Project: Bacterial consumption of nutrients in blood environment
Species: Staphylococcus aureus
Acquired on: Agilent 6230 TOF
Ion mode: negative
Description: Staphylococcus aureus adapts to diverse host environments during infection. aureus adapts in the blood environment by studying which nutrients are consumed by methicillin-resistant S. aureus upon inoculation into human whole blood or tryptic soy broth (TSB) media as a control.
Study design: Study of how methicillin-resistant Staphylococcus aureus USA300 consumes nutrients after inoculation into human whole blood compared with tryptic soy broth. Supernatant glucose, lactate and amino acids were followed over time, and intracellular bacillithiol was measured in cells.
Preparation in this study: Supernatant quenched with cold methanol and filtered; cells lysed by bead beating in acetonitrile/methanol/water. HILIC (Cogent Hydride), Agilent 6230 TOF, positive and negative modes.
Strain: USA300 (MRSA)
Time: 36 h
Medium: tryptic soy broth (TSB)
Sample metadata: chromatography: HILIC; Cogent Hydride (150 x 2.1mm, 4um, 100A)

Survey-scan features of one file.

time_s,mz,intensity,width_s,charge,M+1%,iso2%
115,210.032,1.4e4,11,-,-,-
115,544.993,1.3e4,9,-,-,-
115,338.990,1.0e4,5,-,-,-
115,491.229,1.0e4,5,-,-,-
115,479.025,9.6e3,6,-,-,-
115,448.026,5.9e3,8,-,-,-
116,238.986,4.1e4,14,-,-,-
116,510.089,2.7e4,9,-,-,-
116,365.047,2.5e4,10,-,-,-
116,565.189,2.4e4,10,-,-,-
116,672.147,2.0e4,12,-,-,-
116,142.927,1.9e4,13,-,-,-
116,308.010,1.6e4,12,-,-,-
116,439.125,1.4e4,7,-,-,-
116,593.187,1.1e4,11,-,-,-
116,116.926,1.1e4,13,-,-,-
116,557.136,1.1e4,9,-,-,-
116,782.348,1.0e4,7,-,-,-
116,482.120,1.0e4,9,-,-,-
116,447.021,8.6e3,8,-,-,-
116,642.972,8.5e3,10,-,-,-
116,514.126,7.9e3,6,-,-,-
116,185.051,7.2e3,8,-,-,-
116,574.167,6.9e3,10,-,-,-
116,640.212,6.5e3,8,-,-,-
116,592.229,6.1e3,12,-,-,-
117,399.083,3.0e4,9,1,35,-
117,187.070,2.7e4,8,-,-,-
117,517.132,2.6e4,10,1,29,-
117,454.111,2.1e4,8,-,-,-
117,283.032,2.1e4,7,-,-,-
117,220.000,1.9e4,5,-,-,-
117,350.107,1.8e4,9,-,-,-
117,459.168,1.8e4,4,-,-,-
117,381.032,1.4e4,8,-,-,-
117,136.974,8.4e3,13,-,-,-
117,723.277,8.2e3,9,-,-,-
117,429.079,7.7e3,7,-,-,-
117,768.327,6.7e3,6,-,-,-
117,595.158,5.8e3,6,-,-,-
118,308.995,3.1e4,9,-,-,-
118,602.195,2.2e4,14,1,34,-
118,301.023,1.8e4,7,-,-,-
118,683.286,1.7e4,7,-,-,-
118,415.077,1.2e4,8,-,-,-
118,473.093,1.1e4,9,-,-,-
118,416.105,9.5e3,12,-,-,-
118,791.094,8.4e3,11,-,-,-
118,644.167,8.3e3,10,-,-,-
118,681.249,8.2e3,11,-,-,-
118,612.193,7.5e3,14,-,-,-
118,663.231,6.6e3,5,-,-,-
119,1125.340,5.3e4,9,1,46,18
119,621.180,4.6e4,11,1,32,-
119,567.146,3.3e4,9,-,-,-
119,455.089,2.3e4,12,-,-,-
119,1027.363,2.2e4,8,1,47,-
119,573.154,2.1e4,11,-,-,-
119,623.196,2.1e4,10,-,-,-
119,479.119,1.9e4,14,-,-,-
119,386.039,1.8e4,13,-,-,-
119,445.157,1.6e4,6,-,-,-
119,1003.294,1.6e4,6,1,48,-
119,395.129,1.4e4,8,-,-,-
119,463.088,1.2e4,10,-,-,-
119,656.211,1.1e4,14,-,-,-
119,137.968,9.7e3,13,-,-,-
119,1066.928,9.2e3,12,-,-,-
119,590.177,8.9e3,9,-,-,-
119,113.934,8.0e3,11,-,-,-
119,291.991,7.8e3,7,-,-,-
119,130.930,7.6e3,12,-,-,-
119,507.189,7.2e3,8,-,-,-
120,388.064,4.9e4,15,-,-,-
120,114.932,3.3e4,16,-,-,-
120,1056.963,1.6e4,17,-,-,-
120,323.061,1.3e4,9,-,-,-
120,639.193,1.2e4,8,-,-,-
120,272.923,1.1e4,13,-,-,-
120,543.143,9.4e3,7,-,-,-
120,692.193,6.6e3,9,-,-,-
120,529.141,6.0e3,11,-,-,-
120,793.406,5.8e3,9,-,-,-
121,344.085,2.4e4,11,-,-,-
121,889.070,2.1e4,12,1,28,-
121,669.271,1.7e4,6,1,40,-
121,1158.988,1.7e4,14,1,30,-
121,624.206,1.6e4,13,-,-,-
121,891.386,1.5e4,11,1,42,-
121,401.068,9.3e3,5,-,-,-
121,240.995,7.0e3,15,-,-,-
121,422.993,6.7e3,12,-,-,-
122,184.984,3.5e4,11,-,-,-
122,747.129,2.4e4,14,1,26,-
122,336.092,1.9e4,15,-,-,-
122,368.086,1.8e4,8,-,-,-
122,431.142,1.2e4,8,-,-,-
122,197.894,9.4e3,14,-,-,-
122,1107.006,7.8e3,13,-,-,-
122,433.008,7.1e3,7,-,-,-
122,585.147,6.1e3,6,-,-,-
123,527.173,3.5e4,11,1,23,-
123,987.046,2.9e4,14,1,28,16
123,666.234,7.9e3,9,1,66,-
123,735.229,6.2e3,18,-,-,-
124,364.943,3.6e4,17,-,-,-
124,582.184,2.4e4,19,-,-,-
124,466.063,2.1e4,9,-,-,-
125,442.085,5.1e4,15,-,-,-
125,508.997,4.6e4,11,-,-,-
125,380.938,2.2e4,13,-,-,-
125,1085.024,2.1e4,12,1,30,18
125,530.980,2.0e4,12,-,-,-
125,725.240,1.6e4,14,-,-,-
125,571.130,1.6e4,20,1,33,-
125,334.878,1.1e4,22,-,-,-
125,326.037,1.0e4,12,-,-,-
125,434.070,9.3e3,16,-,-,-
125,187.000,8.6e3,43,-,-,-
125,918.109,6.5e3,8,-,-,-
125,748.915,5.8e3,10,-,-,-
126,453.137,4.8e4,9,-,-,-
126,965.064,1.5e4,11,-,-,-
126,1183.003,7.0e3,10,-,-,-
126,846.895,5.8e3,13,-,-,-
127,628.956,2.6e4,13,1,18,-
127,424.016,5.8e3,10,-,-,-
128,566.220,1.3e4,12,-,-,-
128,334.929,8.1e3,6,-,-,-
128,537.193,7.5e3,15,-,-,-
128,680.205,6.1e3,14,-,-,-
129,250.971,1.9e4,13,-,-,-
130,152.995,7.8e3,13,-,-,-
130,378.922,7.6e3,12,-,-,-
131,325.005,7.5e3,5,-,-,-
133,565.131,2.0e4,16,1,30,-
133,483.146,1.6e4,23,1,27,-
134,550.083,5.2e4,13,-,-,-
134,467.153,3.3e4,19,1,21,-
134,608.835,2.6e4,34,-,-,-
134,513.157,2.0e4,16,1,26,-
134,670.040,1.6e4,13,-,-,-
134,421.005,1.1e4,17,-,-,-
135,768.018,2.5e4,13,-,-,-
135,586.853,2.4e4,29,-,-,-
135,783.068,6.2e3,15,-,-,-
135,985.956,5.8e3,15,-,-,-
136,1006.127,1.5e4,10,1,33,15
136,788.191,1.5e4,11,1,29,-
136,354.125,9.8e3,15,-,-,-
136,887.978,7.4e3,13,-,-,-
136,265.969,6.6e3,16,-,-,-
136,865.996,6.0e3,12,-,-,-
137,392.903,3.2e4,34,-,-,-
137,908.149,3.1e4,10,1,30,15
137,810.170,1.8e4,11,1,35,-
137,624.192,1.4e4,22,1,34,-
137,1126.085,9.6e3,10,-,-,-
137,612.801,9.2e3,34,-,-,-
137,611.799,7.3e3,34,-,-,-
137,1028.102,5.9e3,9,-,-,-
138,596.193,6.6e3,21,1,44,-
139,452.046,1.6e4,7,-,-,-
139,496.862,6.7e3,33,-,-,-
140,621.156,3.6e4,13,1,34,-
140,839.092,9.0e3,15,1,39,-
141,523.179,3.1e4,15,1,44,11
141,907.058,1.7e4,12,-,-,-
141,689.126,1.4e4,10,-,-,-
141,428.100,6.1e3,9,-,-,-
142,809.082,4.5e4,12,1,26,9
142,711.105,2.7e4,10,1,25,-
142,398.093,1.0e4,24,-,-,-
142,741.117,8.8e3,13,1,35,-
142,1124.997,8.1e3,12,-,-,-
143,1027.017,1.3e4,12,1,38,-
143,496.073,1.0e4,21,-,-,-
143,395.190,8.9e3,12,-,-,-
143,929.041,8.9e3,12,-,-,-
143,537.098,8.1e3,12,-,-,-
143,439.122,7.9e3,13,-,-,-
144,851.211,6.3e3,21,-,-,-
145,819.424,4.3e4,13,1,44,-
145,1015.379,7.8e3,15,1,55,-
145,1037.386,7.2e3,13,-,-,-
146,917.401,4.9e4,13,1,54,15
146,831.122,1.9e4,16,1,36,-
146,1135.338,1.3e4,15,1,57,24
146,62.964,1.1e4,45,-,-,-
146,735.163,8.9e3,7,-,-,-
147,853.105,1.4e4,17,1,26,-
147,1022.385,6.6e3,15,-,-,-
148,951.082,1.8e4,16,1,37,-
148,482.057,1.5e4,22,-,-,-
148,583.197,1.2e4,23,-,-,-
148,755.239,1.0e4,25,-,-,-
148,543.134,8.5e3,21,1,33,-
148,656.248,5.8e3,7,-,-,-
149,649.259,3.5e4,15,1,34,10
149,384.080,1.6e4,26,-,-,-
149,98.973,1.6e4,70,-,-,-
149,766.791,6.9e3,28,-,-,-
150,453.137,1.7e4,12,1,24,-
150,873.192,1.7e4,22,-,-,-
150,414.876,1.3e4,44,-,-,-
150,867.194,1.0e4,13,1,39,-
150,391.904,9.0e3,34,-,-,-
150,924.747,5.9e3,30,-,-,-
151,747.236,2.8e4,15,1,35,12
151,971.169,1.8e4,23,1,36,-
151,510.159,1.7e4,17,-,-,-
151,717.803,1.5e4,20,-,-,-
151,551.117,1.1e4,12,-,-,-
151,632.791,9.9e3,28,-,-,-
151,965.171,9.8e3,14,-,-,-
152,655.234,1.3e4,9,-,-,-
152,512.070,1.3e4,15,-,-,-
152,652.220,1.0e4,17,1,44,-
152,468.043,6.6e3,24,-,-,-
152,1069.146,6.6e3,24,-,-,-
153,414.091,2.6e4,20,1,20,-
153,874.198,7.0e3,23,-,-,-
153,1022.714,5.9e3,7,-,-,-
154,826.770,2.2e4,32,-,-,-
154,469.100,1.5e4,41,-,-,-
154,651.097,8.5e3,32,-,-,-
154,608.144,6.1e3,11,-,-,-
154,873.902,5.8e3,16,-,-,-
156,655.966,1.6e4,18,1,18,-
156,619.826,1.4e4,18,-,-,-
156,429.032,9.4e3,12,-,-,-
156,432.856,9.3e3,45,-,-,-
156,632.802,8.3e3,10,-,-,-
157,335.960,4.4e4,27,-,-,-
157,638.206,2.4e4,16,1,38,-
157,668.814,2.1e4,19,-,-,-
157,536.008,1.8e4,17,-,-,-
157,777.783,1.1e4,18,-,-,-
157,439.039,1.0e4,12,-,-,-
157,224.865,9.0e3,59,-,-,-
157,729.788,6.7e3,21,-,-,-
157,730.788,6.6e3,35,-,-,-
158,557.990,1.0e4,20,-,-,-
158,581.092,9.2e3,22,-,-,-
159,614.206,2.9e4,18,1,32,11
159,1018.975,1.0e4,40,1,29,-
160,685.241,1.3e4,18,1,35,-
160,946.729,1.1e4,20,-,-,-
160,394.955,9.6e3,28,-,-,-
160,370.063,8.1e3,20,-,-,-
160,365.045,6.8e3,21,-,-,-
160,337.960,5.8e3,30,-,-,-
161,848.752,1.9e4,29,-,-,-
161,679.806,9.3e3,27,-,-,-
161,239.074,9.2e3,9,-,-,-
161,380.084,7.3e3,18,-,-,-
162,340.054,5.3e4,20,1,15,-
162,409.143,3.2e4,24,1,26,-
162,1115.949,2.2e4,39,1,27,16
162,887.918,1.6e4,16,-,-,-
162,242.076,1.0e4,22,-,-,-
163,314.904,5.2e4,63,-,-,-
163,307.006,4.5e4,26,-,-,-
163,423.159,3.5e4,25,-,-,-
163,550.025,2.4e4,18,-,-,-
163,229.044,1.9e4,10,-,-,-
163,437.174,1.7e4,22,1,30,-
163,334.882,1.4e4,39,-,-,-
163,701.048,1.2e4,19,1,23,-
163,294.870,1.2e4,13,-,-,-
163,540.169,7.6e3,13,-,-,-
163,985.897,7.5e3,14,-,-,-
163,665.163,7.2e3,17,1,40,-
163,291.048,7.0e3,20,-,-,-
163,788.774,6.0e3,22,-,-,-
164,254.911,1.8e4,26,-,-,-
164,568.200,1.6e4,14,-,-,-
164,352.889,1.5e4,36,-,-,-
164,1009.161,1.2e4,14,1,43,-
165,1017.971,3.8e4,38,-,-,-
165,572.006,3.5e4,18,1,17,-
165,268.988,1.5e4,24,-,-,-
165,337.053,6.8e3,27,-,-,-
165,278.035,6.6e3,6,-,-,-
166,911.185,2.8e4,14,1,36,-
166,296.980,1.9e4,32,-,-,-
166,395.126,1.5e4,17,-,-,-
166,197.894,1.4e4,27,-,-,-
166,612.158,1.4e4,22,1,29,-
166,523.090,1.1e4,13,-,-,-
166,941.314,9.6e3,18,-,-,-
166,522.091,9.0e3,16,-,-,-
166,625.222,8.8e3,17,-,-,-
166,498.056,7.7e3,14,-,-,-
166,363.117,6.5e3,4,-,-,-
166,603.073,5.8e3,18,-,-,-
167,1158.987,3.2e4,33,1,35,18
167,789.941,1.8e4,17,1,16,-
167,272.924,1.1e4,24,-,-,-
167,791.226,8.6e3,15,1,37,-
168,159.964,4.2e4,47,-,-,-
168,234.029,2.2e4,71,-,-,-
168,1129.119,1.2e4,14,1,41,-
168,301.057,7.2e3,38,-,-,-
168,1007.880,6.7e3,16,-,-,-
168,178.883,6.1e3,17,-,-,-
168,1092.056,6.0e3,26,-,-,-
169,1056.969,3.7e4,26,-,-,-
169,750.775,2.3e4,26,-,-,-
169,813.209,2.1e4,14,1,42,-
169,1031.143,1.2e4,14,1,38,-
169,553.122,1.1e4,35,-,-,-
169,174.946,7.8e3,30,-,-,-
169,409.073,7.0e3,8,-,-,-
169,226.011,6.7e3,21,-,-,-
170,715.231,8.0e3,14,1,45,-
170,440.084,6.5e3,7,-,-,-
170,933.168,6.5e3,13,-,-,-
171,1055.895,2.7e4,36,-,-,-
171,277.034,1.8e4,26,-,-,-
171,1037.972,7.5e3,7,-,-,-
171,280.919,6.4e3,20,-,-,-
172,400.075,3.0e4,20,1,17,-
172,595.272,3.0e4,14,1,33,-
172,424.111,2.1e4,12,-,-,-
172,130.927,1.3e4,24,-,-,-
172,474.031,1.3e4,17,-,-,-
172,691.964,1.1e4,17,-,-,-
172,79.957,7.5e3,45,-,-,-
172,593.989,6.5e3,15,-,-,-
172,909.901,6.0e3,17,-,-,-
173,256.092,5.0e4,20,1,14,-
173,532.840,4.9e4,32,-,-,-
173,115.919,4.6e4,61,-,-,-
173,142.927,3.1e4,61,-,-,-
173,395.058,1.9e4,19,-,-,-
173,388.065,1.0e4,22,-,-,-
173,513.188,6.5e3,15,-,-,-
174,370.041,3.6e4,15,-,-,-
174,385.134,2.0e4,17,1,25,-
174,278.040,7.2e3,6,-,-,-
174,486.140,6.5e3,13,-,-,-
174,440.091,6.4e3,8,-,-,-
174,539.135,6.2e3,12,-,-,-
175,166.974,4.1e4,46,-,-,-
175,132.866,3.1e4,67,-,-,-
175,652.799,2.7e4,26,-,-,-
175,216.927,2.5e4,61,-,-,-
175,709.243,1.7e4,15,1,44,-
175,485.122,1.4e4,25,-,-,-
175,1057.918,1.1e4,21,-,-,-
175,495.092,9.6e3,17,-,-,-
175,772.758,9.4e3,29,-,-,-
175,1103.105,7.6e3,14,-,-,-
175,406.074,7.4e3,11,-,-,-
175,1067.929,7.1e3,43,-,-,-
176,434.863,2.6e4,41,-,-,-
176,312.059,1.3e4,11,-,-,-
176,395.118,1.1e4,8,-,-,-
176,308.064,1.1e4,12,-,-,-
176,84.976,5.9e3,36,-,-,-
177,114.932,4.5e4,50,-,-,-
177,765.211,4.4e4,16,1,31,12
177,292.069,4.0e4,19,-,-,-
177,554.822,2.1e4,40,-,-,-
177,554.178,1.2e4,26,-,-,-
177,198.999,7.7e3,20,-,-,-
177,284.918,7.1e3,6,-,-,-
177,870.735,5.9e3,24,-,-,-
178,246.064,2.7e4,11,-,-,-
178,133.922,2.5e4,62,-,-,-
178,611.264,2.5e4,13,1,35,-
178,184.985,2.3e4,45,-,-,-
178,231.931,2.2e4,100,-,-,-
178,885.169,2.1e4,15,1,32,-
178,279.047,2.1e4,8,-,-,-
178,271.991,1.9e4,41,-,-,-
178,168.987,1.7e4,48,-,-,-
178,1005.127,1.1e4,15,1,40,-
178,526.137,8.4e3,11,-,-,-
178,515.129,7.6e3,15,-,-,-
178,326.996,6.0e3,9,-,-,-
179,787.193,2.3e4,16,1,32,-
179,907.150,9.0e3,18,1,44,-
180,525.239,1.1e4,5,-,-,-
180,674.781,1.1e4,36,-,-,-
180,496.143,7.6e3,26,-,-,-
180,553.123,7.5e3,19,-,-,-
180,373.062,7.0e3,6,-,-,-
180,1027.112,6.7e3,10,-,-,-
180,124.991,6.0e3,36,-,-,-
181,83.975,1.5e4,58,-,-,-
181,295.014,1.4e4,13,-,-,-
181,689.216,1.1e4,18,1,37,-
181,295.058,8.8e3,20,-,-,-
181,418.005,8.7e3,9,-,-,-
181,396.034,8.6e3,7,-,-,-
181,504.144,8.1e3,14,-,-,-
181,516.143,7.7e3,18,-,-,-
181,1037.991,7.3e3,20,-,-,-
